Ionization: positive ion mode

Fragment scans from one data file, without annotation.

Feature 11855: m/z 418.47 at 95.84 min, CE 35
top (> 70 %): 400.22. high (30–70 %): 401.35. mid (10–30 %): 403.60; 402.65; 399.60; 395.54; 390.47; 378.10; 375.26; 374.33; 361.39; 359.28; 299.71; 298.19; 291.15; 290.16; 286.26; 278.85.

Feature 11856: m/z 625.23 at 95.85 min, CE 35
top (> 70 %): 607.31. high (30–70 %): 616.05; 612.83; 611.94. mid (10–30 %): 609.17; 608.15; 606.67; 605.84; 582.60; 566.51; 563.94; 561.64; 559.12; 555.66; 474.38; 447.26; 394.88; 370.92.

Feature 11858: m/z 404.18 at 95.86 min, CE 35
top (> 70 %): 387.15; 386.13. high (30–70 %): 394.84; 385.34. mid (10–30 %): 395.93; 360.27; 346.54; 342.48; 340.42; 332.09; 330.01; 298.30; 289.83; 288.42; 287.68; 268.10; 267.00; 262.28.

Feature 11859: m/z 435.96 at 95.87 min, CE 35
top (> 70 %): 426.53; 418.24; 417.20. high (30–70 %): 407.48; 397.18; 375.32; 345.63; 319.34; 304.23; 298.21; 288.32. mid (10–30 %): 391.42; 376.29; 362.52; 361.14; 353.35; 318.21; 218.94.

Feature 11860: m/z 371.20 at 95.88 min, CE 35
top (> 70 %): 354.98. high (30–70 %): 353.08. low (≤ 10 %): 342.88; 326.82; 311.05; 308.71; 306.05; 299.00; 298.26; 297.14; 254.23; 242.90; 235.16; 225.11; 213.83.

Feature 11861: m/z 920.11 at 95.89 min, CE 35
top (> 70 %): 828.28; 747.36; 650.33. high (30–70 %): 905.79; 875.85; 858.29; 834.70; 809.16; 759.77; 753.67; 746.46; 728.61; 726.00; 582.60; 460.58; 422.76; 353.15; 315.43.

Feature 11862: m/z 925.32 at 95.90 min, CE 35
top (> 70 %): 907.52. high (30–70 %): 909.70; 861.98; 857.42; 839.14; 832.84; 815.52; 801.98; 797.36; 764.44; 738.52; 688.52; 682.19. mid (10–30 %): 808.18; 786.52; 749.07; 690.37; 575.68.

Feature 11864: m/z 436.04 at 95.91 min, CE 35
top (> 70 %): 426.80; 418.29; 417.47. high (30–70 %): 377.86; 377.20; 299.34; 288.19. mid (10–30 %): 407.92; 407.11; 406.11; 392.14; 375.91; 362.37; 347.17; 345.90; 323.05; 317.32; 304.17.

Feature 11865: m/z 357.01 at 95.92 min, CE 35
top (> 70 %): 286.90. high (30–70 %): 339.24; 338.38; 285.77; 284.88; 269.06. mid (10–30 %): 341.07; 315.32; 296.89; 296.14; 271.06; 267.83; 266.87; 245.09; 230.02. low (≤ 10 %): 357.06; 313.04; 283.41.

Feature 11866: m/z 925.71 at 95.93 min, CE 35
top (> 70 %): 909.92; 909.28; 907.89; 862.58; 810.33; 801.16. high (30–70 %): 863.80; 847.95; 844.24; 840.24; 811.73; 802.67; 751.63; 743.12; 740.69; 696.27; 695.57; 643.98.

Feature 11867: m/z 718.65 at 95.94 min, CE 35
top (> 70 %): 575.44. high (30–70 %): 709.61; 705.63; 460.46. mid (10–30 %): 703.59; 702.63; 675.94; 661.01; 655.31; 651.60; 626.31; 586.56; 576.34; 485.14; 468.44; 467.20; 450.20; 354.26.

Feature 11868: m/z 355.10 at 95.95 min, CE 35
top (> 70 %): 284.87. mid (10–30 %): 267.01. low (≤ 10 %): 354.93; 339.15; 337.23; 310.85; 268.94.

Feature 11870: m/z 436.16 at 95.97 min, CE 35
top (> 70 %): 418.37. high (30–70 %): 426.68; 379.50; 304.18; 288.09. mid (10–30 %): 421.47; 419.15; 417.34; 407.88; 395.41; 394.14; 363.38; 362.17; 351.42; 346.30; 345.65; 318.01; 289.48.

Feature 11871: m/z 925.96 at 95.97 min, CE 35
top (> 70 %): 913.77; 694.81. high (30–70 %): 908.91; 893.11; 863.28; 835.27; 688.58; 575.48; 485.42; 315.21. mid (10–30 %): 860.17; 815.97; 769.99; 758.60; 681.05; 371.30; 355.24; 352.85.

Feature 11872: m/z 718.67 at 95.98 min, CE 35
top (> 70 %): 575.39. high (30–70 %): 460.36. mid (10–30 %): 709.64; 706.79; 705.24; 701.27; 675.86; 655.10; 654.28; 626.03; 596.57; 586.41; 576.57; 485.36; 468.22; 467.42; 354.26; 345.29.

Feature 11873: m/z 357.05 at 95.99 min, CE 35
top (> 70 %): 287.05. high (30–70 %): 338.39; 286.36; 284.91; 269.02. mid (10–30 %): 357.02; 339.20; 316.06; 314.96; 312.11; 304.17; 296.34; 282.94; 270.93; 267.29. low (≤ 10 %): 333.88; 298.26; 296.97.

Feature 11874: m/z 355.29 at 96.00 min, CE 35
top (> 70 %): 284.89. mid (10–30 %): 267.04. low (≤ 10 %): 339.20; 338.09; 337.07; 331.98; 314.16; 286.22; 268.94; 219.02.

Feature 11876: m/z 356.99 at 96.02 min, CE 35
top (> 70 %): 286.96; 286.30. high (30–70 %): 339.13; 338.20; 296.93; 295.97; 284.83; 268.99. mid (10–30 %): 356.87; 341.79; 340.95; 340.04; 328.16; 298.06; 283.00; 267.98; 266.84; 249.86.

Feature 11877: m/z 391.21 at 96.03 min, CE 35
top (> 70 %): 373.17; 148.89. high (30–70 %): 374.47; 331.10; 278.80; 270.27. mid (10–30 %): 377.10; 367.84; 349.86; 347.52; 327.52; 303.76; 281.53; 260.36; 242.02; 241.07; 234.92; 166.99.

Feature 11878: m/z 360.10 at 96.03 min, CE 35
top (> 70 %): 342.40; 300.02. high (30–70 %): 341.76. mid (10–30 %): 359.96; 352.16; 348.04; 336.67; 319.06; 316.12; 304.10; 302.13; 296.25; 287.98; 285.44; 284.72; 244.06; 234.04; 189.94.

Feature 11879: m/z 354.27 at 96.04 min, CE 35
top (> 70 %): 336.10; 284.85. high (30–70 %): 337.27; 310.19; 266.97; 263.99. mid (10–30 %): 354.06; 339.14; 330.73; 325.95; 313.01; 312.20; 311.39; 294.13; 283.79; 281.79; 280.16; 250.03.

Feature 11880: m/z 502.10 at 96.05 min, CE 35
top (> 70 %): 484.03. mid (10–30 %): 438.13. low (≤ 10 %): 461.17; 441.36; 426.30; 412.17; 382.07; 365.98; 343.77; 326.10; 319.68; 290.12; 276.06; 263.99.

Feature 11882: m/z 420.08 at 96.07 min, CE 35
top (> 70 %): 402.45; 401.26. high (30–70 %): 293.11; 275.23; 274.41; 148.93. mid (10–30 %): 410.53; 403.44; 364.32; 363.16; 360.91; 360.03; 357.86; 348.13; 346.27; 345.21; 176.72; 126.66.

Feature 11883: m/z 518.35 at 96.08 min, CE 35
top (> 70 %): 500.00. high (30–70 %): 454.00. low (≤ 10 %): 475.72; 462.31; 447.06; 442.13.

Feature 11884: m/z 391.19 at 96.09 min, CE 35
top (> 70 %): 373.06; 148.95. high (30–70 %): 374.13; 347.92; 278.96. mid (10–30 %): 376.45; 367.79; 349.25; 347.18; 335.10; 333.00; 331.11; 327.34; 318.78; 287.99; 273.81; 270.27; 264.08.

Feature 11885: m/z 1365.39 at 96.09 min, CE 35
top (> 70 %): 1281.09. high (30–70 %): 1297.20; 1252.59; 1229.25; 1065.91; 1065.28; 570.39. mid (10–30 %): 1277.84; 1253.69; 1228.50; 1223.15; 1209.92; 1191.54; 1190.89; 1156.68; 1099.76; 1042.52; 815.56.

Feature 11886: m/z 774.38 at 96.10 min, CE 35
top (> 70 %): 762.62. mid (10–30 %): 754.15. low (≤ 10 %): 758.38; 756.35.

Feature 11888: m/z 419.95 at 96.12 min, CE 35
top (> 70 %): 402.56; 401.12. high (30–70 %): 363.22; 345.02; 274.58. mid (10–30 %): 411.38; 410.62; 403.74; 379.11; 376.26; 375.43; 360.02; 347.47; 346.00; 299.17; 293.03; 292.06; 126.82.

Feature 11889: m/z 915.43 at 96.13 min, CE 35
top (> 70 %): 688.48. high (30–70 %): 842.10; 807.16; 791.95; 791.33; 753.49; 751.90; 695.72; 694.95; 689.63; 575.26; 460.46. mid (10–30 %): 870.36; 851.94; 839.49; 803.56; 467.45; 345.33.

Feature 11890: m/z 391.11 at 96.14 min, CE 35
top (> 70 %): 373.10. high (30–70 %): 374.28; 372.16; 347.42; 333.32; 318.98; 148.94. mid (10–30 %): 384.10; 368.09; 362.55; 346.52; 331.27; 274.45; 273.73; 270.34; 261.89; 241.82; 166.84.
